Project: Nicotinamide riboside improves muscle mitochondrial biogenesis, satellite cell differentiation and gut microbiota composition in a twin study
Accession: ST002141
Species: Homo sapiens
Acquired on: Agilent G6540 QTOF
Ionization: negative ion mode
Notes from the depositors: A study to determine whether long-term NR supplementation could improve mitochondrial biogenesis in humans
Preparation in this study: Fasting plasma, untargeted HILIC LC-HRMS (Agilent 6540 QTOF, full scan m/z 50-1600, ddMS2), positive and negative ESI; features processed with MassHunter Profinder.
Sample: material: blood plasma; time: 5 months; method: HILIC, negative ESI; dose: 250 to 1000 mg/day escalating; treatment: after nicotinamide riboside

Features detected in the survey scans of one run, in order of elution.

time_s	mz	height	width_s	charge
467	600.996	8.4e2	10	-
467	574.996	8.4e2	6	-
468	350.993	9.8e2	31	-
468	378.999	9.0e2	17	-
468	336.992	8.3e2	12	-
469	584.997	9.2e2	20	-
469	400.990	8.1e2	7	-
469	358.997	1.1e3	13	-
469	488.997	9.2e2	4	-
470	324.992	1.1e3	37	-
470	757.008	8.2e2	14	-
471	514.997	9.1e2	14	-
472	642.995	9.4e2	18	-
472	581.006	8.0e2	4	-
472	472.998	9.4e2	17	-
472	318.984	8.2e2	7	-
473	242.989	7.9e2	21	-
474	374.991	1.1e3	41	-
474	506.991	8.8e2	10	-
474	440.997	1.0e3	50	-
474	470.989	9.9e2	6	-
474	314.990	9.0e2	30	-
474	458.989	8.8e2	9	-
475	376.989	9.8e2	28	-
475	336.860	1.2e3	4	-
475	346.815	9.8e2	2	-
477	466.998	9.2e2	12	-
477	346.994	9.1e2	23	-
477	532.997	8.8e2	15	-
478	432.995	8.6e2	23	-
478	548.993	8.1e2	10	-
478	341.003	8.0e2	10	-
478	502.997	8.0e2	21	-
479	391.000	9.7e2	21	-
479	344.986	9.4e2	10	-
479	452.994	8.2e2	15	-
479	336.990	7.9e2	21	-
480	286.995	9.0e2	4	-
480	338.992	8.5e2	13	-
482	454.996	8.7e2	12	-
482	408.994	9.9e2	33	-
482	420.997	8.1e2	32	-
482	700.999	8.1e2	23	-
482	546.999	7.9e2	21	-
483	350.991	8.3e2	34	-
483	354.995	7.9e2	9	-
483	294.985	1.0e3	35	-
483	406.995	9.0e2	7	-
483	494.999	8.5e2	34	-
483	540.991	8.4e2	6	-
485	424.992	7.9e2	9	-
486	606.818	8.8e2	5	-
487	538.831	9.6e2	4	-
487	558.990	8.2e2	6	-
487	218.988	7.8e2	26	-
488	244.988	8.0e2	10	-
488	554.989	8.7e2	11	-
489	386.995	8.0e2	13	-
490	268.986	1.1e3	9	-
490	406.992	9.2e2	9	-
490	458.991	8.3e2	11	-
491	162.839	9.6e2	7	-
492	607.004	9.1e2	10	-
493	715.002	8.0e2	9	-
493	226.994	7.9e2	23	-
496	382.996	8.9e2	18	-
496	571.000	8.2e2	10	-
497	160.842	9.5e2	12	-
497	358.995	9.8e2	31	-
498	244.986	9.6e2	12	-
498	386.990	8.4e2	8	-
501	324.995	9.5e2	2	-
501	404.997	8.5e2	11	-
501	300.994	1.0e3	10	-
501	306.998	8.9e2	22	-
502	456.993	9.0e2	29	-
502	468.989	8.3e2	6	-
502	530.997	8.3e2	10	-
503	318.983	1.2e3	8	-
504	342.989	9.1e2	8	-
504	294.985	9.2e2	12	-
504	584.999	8.5e2	13	-
504	615.002	7.9e2	7	-
505	490.995	1.0e3	33	-
505	390.996	9.0e2	9	-
505	472.994	8.4e2	15	-
505	240.990	8.3e2	15	-
505	468.998	1.0e3	14	-
505	370.992	8.5e2	10	-
505	460.999	8.0e2	6	-
505	504.999	7.9e2	6	-
506	168.990	8.3e2	4	-
506	552.997	8.2e2	25	-
507	422.998	8.4e2	28	-
507	520.998	8.3e2	29	-
507	368.995	8.2e2	17	-
507	622.998	8.1e2	25	-
508	356.998	1.0e3	4	-
508	406.996	8.7e2	9	-
508	433.002	8.5e2	4	-
508	416.999	8.1e2	18	-
510	408.994	1.0e3	13	-
510	448.999	8.5e2	6	-
510	554.997	8.0e2	21	-
510	342.983	7.9e2	6	-
510	418.993	8.6e2	68	-
510	488.998	8.6e2	23	-
510	486.997	7.9e2	20	-
511	382.999	8.4e2	4	-
511	400.996	8.2e2	7	-
511	454.996	7.9e2	6	-
512	412.992	8.1e2	15	-
513	280.985	8.0e2	13	-
513	390.998	8.2e2	18	-
514	356.994	8.5e2	5	-
514	458.993	8.4e2	17	-
515	324.993	1.0e3	31	-
515	494.995	8.8e2	10	-
515	498.999	8.2e2	17	-
516	391.002	8.7e2	20	-
516	400.993	8.5e2	21	-
516	551.000	8.0e2	7	-
516	382.995	9.2e2	8	-
518	426.988	8.3e2	13	-
518	518.996	8.2e2	15	-
518	835.006	7.8e2	21	-
519	244.988	1.1e3	7	-
519	450.990	9.4e2	4	-
520	470.995	9.1e2	23	-
520	450.997	8.7e2	17	-
520	392.988	7.9e2	16	-
521	354.996	7.9e2	4	-
523	458.998	8.7e2	7	-
523	452.993	8.0e2	6	-
523	581.003	8.7e2	5	-
523	320.994	8.2e2	12	-
524	119.036	1.2e3	14	-
524	534.998	8.3e2	24	-
526	819.002	8.8e2	20	-
526	638.994	8.5e2	14	-
526	332.999	8.0e2	24	-
527	584.997	8.8e2	37	-
527	406.997	8.9e2	12	-
528	294.983	8.9e2	15	-
528	488.993	8.3e2	14	-
528	341.000	8.1e2	5	-
528	717.005	7.8e2	2	-
529	519.000	8.0e2	18	-
530	300.993	9.7e2	6	-
530	649.003	8.6e2	8	-
530	558.991	8.6e2	18	-
530	268.987	9.3e2	24	-
531	424.992	8.6e2	15	-
532	456.992	8.0e2	13	-
532	416.998	7.9e2	2	-
532	226.996	8.8e2	7	-
533	434.994	9.3e2	19	-
533	432.995	9.2e2	10	-
533	552.995	8.5e2	21	-
533	484.997	8.3e2	27	-
534	544.996	8.3e2	6	-
534	481.004	8.1e2	7	-
534	342.987	7.9e2	7	-
534	376.988	1.2e3	24	-
534	360.994	9.1e2	14	-
534	420.996	8.2e2	11	-
534	336.992	7.9e2	7	-
535	391.001	9.6e2	12	-
535	244.986	8.5e2	13	-
535	384.998	8.4e2	12	-
535	582.996	9.6e2	13	-
537	569.002	8.0e2	9	-
538	416.996	9.8e2	11	-
538	274.989	8.0e2	13	-
540	494.995	7.8e2	20	-
540	402.997	9.8e2	14	-
540	508.993	8.8e2	37	-
540	340.995	8.7e2	14	-
540	324.992	8.3e2	19	-
542	384.991	8.5e2	14	-
542	444.993	7.8e2	9	-
543	314.995	9.8e2	5	-
543	470.999	8.9e2	12	-
543	400.993	8.3e2	19	-
544	218.988	1.1e3	11	-
545	628.999	8.7e2	50	-
545	578.996	8.0e2	5	-
546	358.996	1.1e3	33	-
546	466.997	9.5e2	13	-
546	382.998	8.2e2	29	-
546	432.996	8.9e2	36	-
547	344.985	8.1e2	8	-
548	482.992	9.0e2	4	-
549	314.990	1.0e3	17	-
549	436.999	8.7e2	6	-
549	555.001	7.9e2	17	-
549	422.996	9.5e2	13	-
549	428.997	9.0e2	9	-
549	714.998	8.0e2	10	-
549	509.001	7.8e2	4	-
